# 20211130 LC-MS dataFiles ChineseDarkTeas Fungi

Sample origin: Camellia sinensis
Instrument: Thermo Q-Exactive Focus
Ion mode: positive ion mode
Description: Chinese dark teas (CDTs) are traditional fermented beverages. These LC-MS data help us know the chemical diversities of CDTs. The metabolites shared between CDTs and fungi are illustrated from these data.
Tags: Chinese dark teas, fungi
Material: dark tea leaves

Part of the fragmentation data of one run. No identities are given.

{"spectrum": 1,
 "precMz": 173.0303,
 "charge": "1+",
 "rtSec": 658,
 "data": [[173.0305, 39], [150.0145, 999], [132.0038, 212], [126.9980, 51], [122.0195, 737], [104.0086, 63], [99.0035, 302], [97.0078, 63], [80.9929, 53], [78.9972, 29]]}

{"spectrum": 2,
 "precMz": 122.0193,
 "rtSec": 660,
 "data": [[122.0194, 999], [104.0090, 38], [99.0034, 158], [97.0078, 305], [88.0233, 149], [80.9930, 25], [79.0180, 409], [78.9972, 81], [70.0127, 92], [60.9869, 29], [56.9652, 258]]}

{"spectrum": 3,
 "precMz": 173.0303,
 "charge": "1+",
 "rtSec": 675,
 "data": [[150.0144, 999], [132.0038, 230], [126.9980, 41], [122.0194, 765], [104.0086, 74], [99.0034, 291], [97.0078, 69], [80.9928, 50], [78.9972, 35]]}

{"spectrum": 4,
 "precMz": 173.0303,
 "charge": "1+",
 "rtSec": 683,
 "data": [[173.0309, 25], [150.0145, 999], [132.0038, 218], [126.9982, 37], [122.0195, 733], [104.0086, 66], [99.0035, 286], [97.0079, 59], [80.9928, 64]]}

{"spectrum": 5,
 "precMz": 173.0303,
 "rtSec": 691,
 "data": [[173.0305, 30], [150.0145, 999], [149.9810, 21], [132.0038, 225], [126.9986, 36], [122.0195, 780], [104.0088, 59], [100.1122, 27], [99.0035, 346], [97.0080, 69], [80.9930, 43]]}

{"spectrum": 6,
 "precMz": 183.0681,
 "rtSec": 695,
 "data": [[169.0573, 176], [160.0522, 515], [159.9694, 305], [151.0465, 112], [141.9588, 265], [131.9745, 429], [113.9639, 999], [108.9587, 42], [97.9689, 79], [91.0543, 84], [90.9480, 221], [72.9374, 205], [56.9653, 164], [56.9427, 311]]}

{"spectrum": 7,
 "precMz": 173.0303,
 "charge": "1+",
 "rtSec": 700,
 "data": [[173.0307, 26], [150.0145, 999], [132.0038, 223], [126.9983, 40], [122.0195, 786], [104.0089, 64], [99.0035, 287], [97.0078, 66], [80.9928, 56]]}

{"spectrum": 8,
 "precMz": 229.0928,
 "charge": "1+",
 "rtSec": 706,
 "data": [[206.0770, 999], [188.0665, 209], [183.0613, 240], [165.0499, 54], [141.0145, 21], [139.0351, 89], [99.0037, 77], [85.0650, 52]]}

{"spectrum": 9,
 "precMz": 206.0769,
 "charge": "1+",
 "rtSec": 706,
 "data": [[206.0766, 999], [188.0666, 145], [183.0610, 108], [141.9783, 77], [106.0330, 58], [99.0030, 82]]}

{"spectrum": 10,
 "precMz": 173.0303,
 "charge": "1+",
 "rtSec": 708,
 "data": [[173.0306, 37], [150.0144, 999], [132.0039, 203], [126.9985, 27], [122.0194, 715], [104.0089, 59], [99.0035, 276], [97.0079, 71], [80.9929, 43], [78.9972, 32]]}

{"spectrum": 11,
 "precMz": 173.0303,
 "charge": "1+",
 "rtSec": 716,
 "data": [[173.0300, 39], [150.0144, 999], [132.0037, 239], [126.9983, 33], [122.0194, 736], [108.9879, 26], [104.0088, 52], [99.0035, 272], [97.0081, 62], [80.9927, 46], [78.9972, 29]]}

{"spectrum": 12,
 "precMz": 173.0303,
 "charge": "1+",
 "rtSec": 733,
 "data": [[173.0304, 26], [150.0144, 999], [132.0037, 215], [126.9986, 33], [122.0195, 700], [104.0086, 58], [100.1121, 22], [99.0034, 271], [97.0077, 60], [80.9928, 56], [78.9972, 28]]}

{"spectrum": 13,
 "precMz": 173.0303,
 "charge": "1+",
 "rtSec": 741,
 "data": [[173.0300, 28], [150.0145, 999], [145.0354, 22], [132.0038, 196], [126.9984, 34], [122.0195, 757], [108.9881, 31], [104.0087, 67], [99.0035, 276], [97.0079, 56], [80.9928, 52], [78.9974, 20]]}

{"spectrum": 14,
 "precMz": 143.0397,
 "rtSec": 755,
 "data": [[120.0238, 338], [114.1154, 168], [102.0131, 25], [100.1123, 42], [97.0078, 169], [88.0234, 380], [85.0762, 42], [79.0181, 999], [78.9973, 60], [72.0810, 29], [70.0128, 335], [61.0074, 57], [60.9580, 35], [56.9652, 285]]}

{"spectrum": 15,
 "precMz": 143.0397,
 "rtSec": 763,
 "data": [[120.0239, 298], [114.1155, 132], [102.0133, 27], [100.1123, 41], [97.0079, 136], [88.0234, 356], [85.0761, 48], [79.0181, 999], [78.9972, 42], [70.0128, 333], [61.0074, 43], [60.9581, 26], [56.9653, 326]]}

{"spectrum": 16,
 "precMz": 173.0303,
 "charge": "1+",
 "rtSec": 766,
 "data": [[173.0301, 47], [150.0144, 999], [132.0038, 206], [126.9986, 29], [122.0195, 823], [104.0088, 69], [99.0035, 330], [97.0079, 70], [80.9931, 50]]}

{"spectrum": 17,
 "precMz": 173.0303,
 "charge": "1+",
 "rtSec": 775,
 "data": [[173.0304, 45], [150.0144, 999], [145.0354, 24], [132.0038, 206], [126.9984, 28], [122.0195, 748], [104.0087, 62], [99.0035, 331], [97.0078, 58], [80.9929, 50], [78.9971, 23]]}

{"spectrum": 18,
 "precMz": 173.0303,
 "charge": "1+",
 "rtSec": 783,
 "data": [[173.0306, 30], [150.0144, 999], [132.0038, 246], [126.9984, 31], [122.0194, 781], [104.0086, 73], [99.0034, 296], [97.0078, 61], [80.9927, 67], [78.9973, 22]]}

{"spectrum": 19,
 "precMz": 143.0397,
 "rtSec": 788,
 "data": [[120.0238, 275], [114.1153, 133], [102.0132, 25], [100.1123, 44], [97.0078, 117], [88.0233, 351], [85.0762, 39], [79.0180, 999], [78.9974, 43], [72.0809, 23], [70.0128, 335], [61.0074, 62], [60.9580, 22], [56.9652, 303]]}

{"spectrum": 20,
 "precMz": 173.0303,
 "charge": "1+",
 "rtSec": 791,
 "data": [[173.0302, 45], [150.0144, 999], [132.0038, 215], [126.9984, 34], [122.0195, 695], [104.0088, 65], [99.0035, 282], [97.0078, 63], [80.9929, 57], [78.9973, 24]]}

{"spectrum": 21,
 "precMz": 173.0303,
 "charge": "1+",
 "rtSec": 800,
 "data": [[173.0302, 32], [150.0144, 999], [145.0349, 22], [132.0038, 218], [126.9982, 24], [122.0195, 771], [104.0086, 74], [99.0034, 312], [97.0079, 65], [80.9928, 55], [78.9972, 22]]}

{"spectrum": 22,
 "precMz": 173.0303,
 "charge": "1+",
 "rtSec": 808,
 "data": [[173.0297, 40], [150.0144, 999], [132.0037, 231], [126.9983, 27], [122.0194, 767], [104.0086, 56], [100.1122, 21], [99.0034, 286], [97.0078, 58], [80.9927, 58], [78.9972, 22]]}

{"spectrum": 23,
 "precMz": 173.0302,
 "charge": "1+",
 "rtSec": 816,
 "data": [[173.0303, 38], [150.0145, 999], [145.0352, 25], [132.0039, 222], [126.9985, 29], [122.0195, 728], [104.0087, 65], [100.1122, 28], [99.0035, 312], [97.0078, 71], [80.9926, 54], [78.9972, 25]]}

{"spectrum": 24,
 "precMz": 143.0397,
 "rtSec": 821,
 "data": [[120.0238, 234], [114.1153, 105], [100.1123, 36], [97.0078, 99], [88.0233, 304], [85.0762, 38], [79.0180, 999], [78.9973, 35], [70.0128, 308], [61.0075, 49], [60.9580, 25], [56.9652, 299]]}

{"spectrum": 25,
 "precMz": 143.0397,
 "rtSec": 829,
 "data": [[120.0238, 183], [114.1154, 105], [102.0133, 22], [100.1122, 33], [97.0078, 74], [88.0234, 326], [85.0763, 37], [79.0181, 999], [78.9973, 40], [70.0128, 300], [61.0075, 54], [60.9581, 24], [56.9653, 263]]}

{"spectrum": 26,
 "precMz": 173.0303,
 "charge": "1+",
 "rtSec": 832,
 "data": [[173.0302, 40], [150.0144, 999], [132.0038, 226], [126.9983, 34], [122.0194, 843], [108.9878, 21], [104.0087, 63], [99.0034, 284], [97.0079, 67], [80.9928, 60], [78.9971, 23]]}

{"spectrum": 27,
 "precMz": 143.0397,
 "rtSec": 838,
 "data": [[120.0238, 200], [114.1153, 98], [102.0133, 20], [100.1122, 30], [97.0078, 92], [88.0233, 329], [85.0762, 40], [79.0181, 999], [78.9974, 41], [70.0128, 288], [61.0075, 52], [60.9581, 22], [56.9652, 259]]}

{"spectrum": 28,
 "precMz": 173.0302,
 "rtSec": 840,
 "data": [[173.0299, 45], [150.0144, 999], [132.0036, 253], [126.9983, 48], [122.0194, 797], [104.0086, 73], [100.1122, 26], [99.0034, 316], [97.0078, 67], [80.9929, 64], [78.9972, 28]]}

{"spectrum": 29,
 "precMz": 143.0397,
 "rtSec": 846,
 "data": [[120.0238, 173], [114.1154, 100], [102.0135, 20], [100.1124, 36], [97.0079, 82], [88.0234, 312], [85.0761, 27], [79.0181, 999], [78.9971, 29], [70.0128, 315], [61.0076, 50], [60.9581, 21], [56.9652, 284]]}

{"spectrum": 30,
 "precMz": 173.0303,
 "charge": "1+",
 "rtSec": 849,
 "data": [[173.0304, 41], [150.0144, 999], [145.0356, 31], [132.0038, 243], [126.9984, 36], [122.0195, 767], [108.9880, 22], [104.0087, 71], [100.1121, 22], [99.0035, 298], [97.0078, 70], [80.9928, 57], [78.9972, 28]]}
